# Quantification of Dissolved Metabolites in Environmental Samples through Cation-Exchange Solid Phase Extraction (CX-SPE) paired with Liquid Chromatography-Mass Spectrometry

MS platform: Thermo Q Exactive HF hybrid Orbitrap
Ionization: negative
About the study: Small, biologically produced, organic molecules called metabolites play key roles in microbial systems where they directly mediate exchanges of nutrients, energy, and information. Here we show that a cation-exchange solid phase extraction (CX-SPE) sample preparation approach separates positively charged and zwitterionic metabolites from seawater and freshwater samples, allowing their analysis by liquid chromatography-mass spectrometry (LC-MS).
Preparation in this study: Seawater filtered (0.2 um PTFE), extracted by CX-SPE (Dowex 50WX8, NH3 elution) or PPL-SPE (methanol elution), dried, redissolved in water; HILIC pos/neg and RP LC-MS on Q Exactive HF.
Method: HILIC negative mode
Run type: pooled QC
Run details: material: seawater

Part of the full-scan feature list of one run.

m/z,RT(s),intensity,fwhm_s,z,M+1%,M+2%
96.976,1259,3.5e5,49,-,-,-
61.996,1259,3.0e5,161,-,-,-
118.040,1261,6.6e5,59,-,-,-
160.051,1261,2.8e5,58,-,-,-
109.040,1262,3.3e6,168,-,-,-
83.024,1262,3.3e6,112,-,-,-
145.051,1262,1.4e6,58,-,-,-
92.024,1262,1.1e6,63,1,5,18
148.051,1262,1.1e6,168,1,8,-
122.035,1262,1.1e6,53,1,5,-
136.051,1262,1.1e6,112,-,-,-
82.029,1262,9.3e5,112,-,-,-
81.045,1262,7.0e5,147,-,-,-
95.024,1262,6.8e5,58,-,-,-
98.024,1262,6.6e5,127,-,-,-
82.040,1262,6.1e5,145,-,-,-
124.051,1262,5.5e5,112,-,-,-
157.051,1262,5.2e5,81,-,-,-
123.056,1262,5.1e5,49,1,9,-
125.035,1262,4.9e5,72,-,-,-
97.040,1262,4.2e5,63,-,-,-
162.067,1262,4.0e5,81,-,-,-
149.046,1262,3.7e5,101,-,-,-
111.055,1262,3.6e5,118,-,-,-
138.067,1262,3.6e5,132,-,-,-
137.035,1262,3.3e5,80,-,-,-
294.904,1270,3.2e5,241,-,-,-
121.051,1276,8.2e5,20,-,-,-
134.035,1277,8.6e5,168,-,-,-
120.056,1277,8.0e5,54,-,-,-
105.045,1277,7.7e5,18,-,-,-
147.067,1277,4.1e5,118,-,-,-
189.078,1277,4.0e5,119,-,-,-
61.987,1279,9.6e5,6,-,-,-
131.036,1283,8.1e5,87,-,-,-
110.035,1283,5.6e5,112,-,-,-
86.024,1283,5.6e5,55,-,-,-
108.019,1283,4.9e5,61,-,-,-
175.062,1284,5.1e5,87,-,-,-
61.987,1285,1.0e6,6,-,-,-
105.045,1285,6.9e5,8,-,-,-
107.043,1285,5.2e5,178,-,-,-
188.939,1285,3.5e5,375,-,-,-
130.040,1286,6.1e5,87,-,-,-
119.024,1286,3.0e5,58,-,-,-
61.996,1286,2.7e5,29,-,-,-
86.024,1288,4.4e5,7,-,-,-
122.967,1289,4.0e5,385,-,-,-
177.078,1289,3.0e5,116,-,-,-
228.932,1290,6.5e5,309,-,-,-
101.060,1290,4.2e5,58,-,-,-
61.001,1290,3.2e5,6,-,-,-
94.992,1290,3.1e5,273,-,-,-
